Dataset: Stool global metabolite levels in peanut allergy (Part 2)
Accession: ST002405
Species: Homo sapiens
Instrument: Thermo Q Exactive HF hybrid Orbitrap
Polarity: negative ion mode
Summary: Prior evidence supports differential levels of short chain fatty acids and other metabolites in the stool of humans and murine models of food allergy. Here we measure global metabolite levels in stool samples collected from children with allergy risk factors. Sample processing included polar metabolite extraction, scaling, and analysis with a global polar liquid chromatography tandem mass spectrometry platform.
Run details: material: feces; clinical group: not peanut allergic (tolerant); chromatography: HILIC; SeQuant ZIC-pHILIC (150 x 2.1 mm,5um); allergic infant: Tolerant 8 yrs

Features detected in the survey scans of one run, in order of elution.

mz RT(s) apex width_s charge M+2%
201.0765 420 5.7e4 19 - -
269.0668 420 5.1e4 19 - -
199.0719 420 4.7e4 34 - -
297.1090 420 4.7e4 19 - -
215.1034 422 2.7e5 20 - -
188.0560 422 2.0e5 22 - -
159.0294 422 1.9e5 17 - -
216.0333 422 1.7e5 14 - -
229.0715 422 1.4e5 32 - -
230.1032 422 1.3e5 23 - -
143.1072 422 1.2e5 21 - -
154.0506 422 1.2e5 14 - -
344.1826 422 1.1e5 25 - -
245.0776 422 1.1e5 14 - -
179.0458 422 1.1e5 12 - -
304.1516 422 1.1e5 18 - -
189.0763 422 1.1e5 21 - -
227.0671 422 8.6e4 41 - -
180.1074 422 8.4e4 20 - -
248.0539 422 8.3e4 20 - -
323.0984 422 8.3e4 27 - -
183.0406 422 8.1e4 14 - -
204.0637 422 7.6e4 17 - -
101.0231 422 7.6e4 11 - -
338.1353 422 7.4e4 25 - -
156.0299 422 7.4e4 12 - -
96.9689 422 6.9e4 20 - -
211.0279 422 6.8e4 12 - -
184.0615 422 6.8e4 13 - -
114.9355 422 6.7e4 11 - -
241.0828 422 6.6e4 34 - -
213.0767 422 6.4e4 11 - -
291.1086 422 6.3e4 16 - -
329.1505 422 6.2e4 9 - -
339.0723 422 5.9e4 21 - -
545.2090 422 5.7e4 6 - -
329.1353 422 5.7e4 23 - -
171.1020 422 5.6e4 23 - -
242.0667 422 5.6e4 41 - -
201.0512 422 5.4e4 12 - -
206.1232 422 5.4e4 8 - -
317.1970 422 5.1e4 36 - -
238.0394 422 5.1e4 18 - -
416.1311 422 5.1e4 9 - -
455.2651 422 5.0e4 19 - -
241.1192 422 4.9e4 21 - -
181.0980 422 4.9e4 23 - -
113.0236 422 4.7e4 29 - -
102.0633 422 4.5e4 20 - -
97.0285 423 3.0e5 21 - -
212.0562 423 2.5e5 22 1 -
176.0559 423 2.5e5 22 - -
245.1393 423 2.3e5 28 - -
165.0413 423 1.7e5 21 - -
205.0713 423 1.5e5 72 - -
93.0336 423 1.4e5 52 - -
259.0825 423 1.4e5 31 - -
175.0608 423 1.4e5 36 - -
116.0709 423 1.3e5 25 - -
335.1249 423 1.3e5 27 - -
375.1199 423 1.3e5 24 - -
216.0509 423 1.2e5 17 - -
115.0393 423 1.2e5 22 - -
244.0824 423 1.1e5 25 - -
99.0080 423 1.1e5 9 - -
277.0929 423 1.1e5 22 - -
251.1037 423 1.1e5 28 - -
128.0346 423 1.0e5 14 - -
190.0716 423 8.7e4 27 - -
158.0453 423 8.5e4 33 - -
170.0089 423 8.5e4 17 - -
177.0765 423 8.3e4 20 - -
415.6765 423 7.8e4 8 - -
119.0164 423 7.5e4 14 - -
163.5738 423 7.1e4 16 - -
164.5706 423 6.9e4 11 - -
369.1402 423 6.9e4 28 - -
167.0582 423 6.8e4 9 - -
72.9920 423 6.5e4 32 - -
281.1144 423 5.9e4 32 - -
220.0823 423 5.9e4 26 - -
289.0931 423 5.8e4 36 - -
286.0934 423 5.8e4 23 - -
238.1083 423 5.8e4 25 - -
249.0979 423 5.7e4 14 - -
335.1472 423 5.5e4 14 - -
345.1779 423 5.5e4 15 - -
95.9792 423 5.4e4 25 - -
243.0986 423 5.2e4 9 - -
121.5589 423 5.2e4 21 - -
331.1622 423 5.1e4 50 - -
361.2232 423 5.1e4 17 - -
123.9014 423 5.1e4 17 - -
86.0316 423 5.0e4 15 - -
278.0991 423 4.7e4 11 - -
311.1255 423 4.7e4 10 - -
228.0512 423 4.5e4 12 - -
134.0653 423 4.4e4 11 - -
131.0343 423 4.4e4 38 - -
243.1717 425 7.2e4 18 - -
171.1388 425 7.2e4 45 - -
247.0457 425 7.1e4 17 - -
231.0678 425 7.0e4 12 - -
172.0194 425 6.7e4 16 - -
177.0761 425 6.6e4 30 - -
110.0240 425 6.0e4 19 - -
185.0931 425 5.7e4 20 - -
122.0652 425 5.5e4 12 - -
171.5872 425 5.1e4 9 - -
243.0510 425 4.8e4 27 - -
138.0555 425 4.8e4 11 - -
174.0403 426 1.8e5 21 - -
271.1300 426 1.1e5 32 - -
189.0400 426 8.5e4 25 - -
292.1405 426 7.0e4 24 - -
201.0401 426 7.0e4 50 - -
276.7816 426 6.9e4 20 - -
100.0393 426 6.8e4 13 - -
299.1138 426 6.2e4 24 - -
197.0451 426 5.5e4 42 - -
299.1251 426 4.6e4 24 - -
131.0707 428 3.2e5 101 - -
214.0717 428 2.8e5 20 - -
154.0140 428 8.4e4 7 - -
101.0235 428 8.2e4 30 - -
129.0551 428 5.6e4 29 - -
92.0205 428 5.3e4 25 - -
311.1095 428 5.3e4 13 - -
307.1035 428 5.3e4 12 - -
284.1253 428 5.1e4 25 - -
98.0239 428 4.9e4 30 - -
219.0870 428 4.7e4 19 - -
326.1244 428 4.5e4 12 - -
144.9747 429 1.9e5 9 - -
93.0336 429 1.1e5 9 - -
128.0346 429 1.1e5 17 - -
121.0287 429 8.4e4 28 - -
291.0985 429 8.1e4 22 - -
119.0165 429 7.0e4 20 - -
145.0499 429 6.2e4 25 - -
204.1069 429 5.2e4 22 - -
89.0079 430 3.0e5 13 - -
191.0556 430 2.7e5 22 - -
189.0571 430 8.6e4 10 - -
166.0255 430 7.3e4 22 - -
121.5592 430 6.6e4 19 - -
156.0660 430 5.2e4 35 - -
107.0494 430 5.2e4 6 - -
114.9355 430 5.0e4 10 - -
235.0821 432 2.5e5 27 1 -
321.0828 432 9.0e4 19 - -
172.1016 432 8.6e4 19 - -
457.1927 432 7.1e4 32 - -
127.0392 432 6.6e4 16 - -
261.0615 433 1.7e5 25 - -
91.0548 433 1.3e5 13 - -
211.7695 433 1.2e5 22 3 -
87.0079 433 6.5e4 27 - -
167.0180 433 5.8e4 22 - -
123.9013 433 5.5e4 10 - -
171.1024 433 4.6e4 10 - -
164.1098 435 1.3e5 10 - -
305.0879 435 1.2e5 57 - -
167.0582 435 6.6e4 8 - -
154.0142 435 5.4e4 13 - -
129.0550 435 4.9e4 10 - -
190.0722 435 4.7e4 9 - -
279.0985 436 5.2e4 19 - -
74.9897 436 4.8e4 15 - -
318.1582 438 2.3e5 28 2 -
92.0422 438 1.3e5 16 - -
91.0231 438 1.3e5 16 - -
91.0541 438 9.8e4 15 - -
253.1193 438 8.6e4 32 - -
115.0757 438 8.0e4 12 - -
197.0568 438 7.8e4 13 - -
127.0395 438 7.3e4 27 - -
107.0494 438 6.3e4 14 - -
172.0206 438 6.2e4 14 - -
189.0765 438 4.8e4 16 - -
173.0564 439 1.8e5 18 - -
637.3246 439 1.7e5 17 1 -
211.7699 439 1.2e5 9 - -
225.0071 440 1.7e5 24 - -
153.0300 440 7.3e4 21 - -
146.0454 442 1.8e5 11 - -
203.9969 442 1.1e5 16 - -
87.0076 442 6.9e4 38 - -
161.0814 443 2.2e5 27 - -
89.0087 443 1.9e5 8 - -
151.0604 443 5.1e4 10 - -
147.0295 445 7.2e4 17 - -
144.9748 447 2.2e5 33 - -
121.0288 447 1.0e5 24 - -
147.0292 447 1.0e5 17 - -
95.9792 447 5.6e4 23 - -
188.5794 447 5.1e4 14 - -
371.1559 447 4.7e4 36 - -
172.0068 447 4.5e4 18 - -
244.1303 448 1.8e5 41 - -
